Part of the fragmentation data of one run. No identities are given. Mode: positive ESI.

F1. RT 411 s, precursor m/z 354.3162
strong (>30%): 85.042 159.955 189.115 223.062 283.008 285.080 325.014 330.209 331.213 331.304

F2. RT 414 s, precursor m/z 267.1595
strong (>30%): 107.085 165.902 175.990 229.091 249.156 251.196
medium (5-30%): 251.139

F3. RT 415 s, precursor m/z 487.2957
strong (>30%): 263.047 319.114 375.172 376.162 431.233
medium (5-30%): 163.058 320.111 427.112 432.155 432.248

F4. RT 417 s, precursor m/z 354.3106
strong (>30%): 331.298 332.304
medium (5-30%): 111.121 131.092 149.056 179.047 207.061 233.067 333.283 334.214

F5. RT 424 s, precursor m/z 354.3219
strong (>30%): 101.043 222.040 239.877 267.056 279.206 303.193 331.265 332.310 335.288 349.331

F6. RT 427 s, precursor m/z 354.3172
strong (>30%): 262.032 299.169 313.273 331.255 331.298 332.303
medium (5-30%): 167.106 223.059 233.071 349.309

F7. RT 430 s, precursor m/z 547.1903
strong (>30%): 337.101
medium (5-30%): 173.080 233.061 233.076 337.034 338.106
weak (<5%): 371.070 392.103 489.098 522.201

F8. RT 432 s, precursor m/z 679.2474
strong (>30%): 337.104 365.134
medium (5-30%): 338.106 366.139
weak (<5%): 339.112 366.065 367.140

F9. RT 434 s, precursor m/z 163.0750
strong (>30%): 105.034 163.073
medium (5-30%): 82.060 106.042 135.042

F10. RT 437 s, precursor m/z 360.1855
strong (>30%): 163.073
medium (5-30%): 149.051 163.043 164.079 233.063 271.142 321.045 343.162
weak (<5%): 328.654 351.974

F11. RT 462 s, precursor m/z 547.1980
strong (>30%): 337.101
medium (5-30%): 161.005 178.091 233.080 234.058 327.217 338.070 338.107 339.107 505.248

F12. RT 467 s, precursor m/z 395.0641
strong (>30%): 337.107 338.123
medium (5-30%): 129.960 223.063 273.992 347.177 352.069 356.762 367.194

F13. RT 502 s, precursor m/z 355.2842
strong (>30%): 355.279
medium (5-30%): 243.840 272.039 292.984 313.105 337.257 353.271
weak (<5%): 123.985 319.914

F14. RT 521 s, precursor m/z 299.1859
strong (>30%): 299.183
medium (5-30%): 189.009 195.131 253.181 282.281

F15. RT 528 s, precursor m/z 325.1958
strong (>30%): 325.196
medium (5-30%): 291.206 323.158 323.244

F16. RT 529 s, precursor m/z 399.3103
strong (>30%): 180.025 355.216 397.291 397.376
medium (5-30%): 337.099 363.084

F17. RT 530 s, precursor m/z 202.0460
strong (>30%): 202.050
medium (5-30%): 94.891 126.080 132.045 155.960

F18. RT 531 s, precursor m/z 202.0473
strong (>30%): 202.047
medium (5-30%): 87.033 149.806 156.977 177.947 179.970 182.044 183.784

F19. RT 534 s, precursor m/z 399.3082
strong (>30%): 189.790 246.092 300.225 303.296 325.287 338.105 359.140 397.378

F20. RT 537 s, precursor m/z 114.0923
strong (>30%): 114.093
medium (5-30%): 113.057 114.073

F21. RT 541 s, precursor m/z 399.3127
strong (>30%): 399.313
medium (5-30%): 149.128 163.079 209.073 233.084 271.121 329.172 337.123 381.357 397.389

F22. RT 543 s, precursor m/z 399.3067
strong (>30%): 399.305
medium (5-30%): 161.138 163.073 287.256 302.069 315.250 337.079 338.113 382.224 397.391

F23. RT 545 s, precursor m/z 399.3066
strong (>30%): 399.303
medium (5-30%): 208.902 221.225 309.318 337.105 337.961 357.831 361.213 397.284 397.382

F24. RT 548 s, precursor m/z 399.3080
strong (>30%): 399.302
medium (5-30%): 161.132 163.065 233.081 257.212 339.973 397.298
weak (<5%): 216.875 229.034 397.334

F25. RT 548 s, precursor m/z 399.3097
strong (>30%): 165.013 215.147 246.259 264.196 271.027 337.058 337.100 339.107 340.803 379.315

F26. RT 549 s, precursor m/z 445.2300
strong (>30%): 445.226
medium (5-30%): 107.968 109.070 132.097 179.065 292.054 315.083 399.203 399.783 443.073

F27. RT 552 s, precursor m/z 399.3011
strong (>30%): 159.082 161.143 191.177 201.169 244.217 255.204 299.158 339.096 397.025 397.306

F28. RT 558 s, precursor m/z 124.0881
strong (>30%): 122.451

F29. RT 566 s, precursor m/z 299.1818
strong (>30%): 299.184
medium (5-30%): 137.139 181.150 253.053 292.740 297.163

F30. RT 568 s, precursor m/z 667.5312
strong (>30%): 271.104 284.271 295.270 309.209 337.074 337.242 365.140 613.392 665.463 665.610

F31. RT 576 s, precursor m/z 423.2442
strong (>30%): 180.991
medium (5-30%): 162.982 180.950 269.239 293.110 311.097 311.125 339.175 349.137 423.250

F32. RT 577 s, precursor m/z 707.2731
strong (>30%): 365.140
medium (5-30%): 175.128 233.176 366.138 484.355 621.418 704.576
weak (<5%): 117.090 234.179 283.265

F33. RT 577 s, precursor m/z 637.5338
strong (>30%): 637.538
medium (5-30%): 155.110 202.111 229.137 233.052 327.235 341.320 358.190 397.259 635.488

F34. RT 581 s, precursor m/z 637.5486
strong (>30%): 203.116 262.237 283.250 366.346 372.349 449.397 478.343 492.284 618.557 635.573

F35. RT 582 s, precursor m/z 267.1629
strong (>30%): 126.068 188.150

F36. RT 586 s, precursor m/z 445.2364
strong (>30%): 445.238
medium (5-30%): 180.064 226.094 315.071 315.093 316.130 333.095 359.031 389.165 443.317

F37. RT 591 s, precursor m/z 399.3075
strong (>30%): 199.068 337.103 381.320 384.854 397.383
medium (5-30%): 105.094

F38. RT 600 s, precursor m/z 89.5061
strong (>30%): 87.005
medium (5-30%): 77.990 86.004 86.984 88.003
weak (<5%): 83.939

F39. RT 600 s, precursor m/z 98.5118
strong (>30%): 87.006
medium (5-30%): 89.959 96.007

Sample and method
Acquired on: maXis
Run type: blank
Method: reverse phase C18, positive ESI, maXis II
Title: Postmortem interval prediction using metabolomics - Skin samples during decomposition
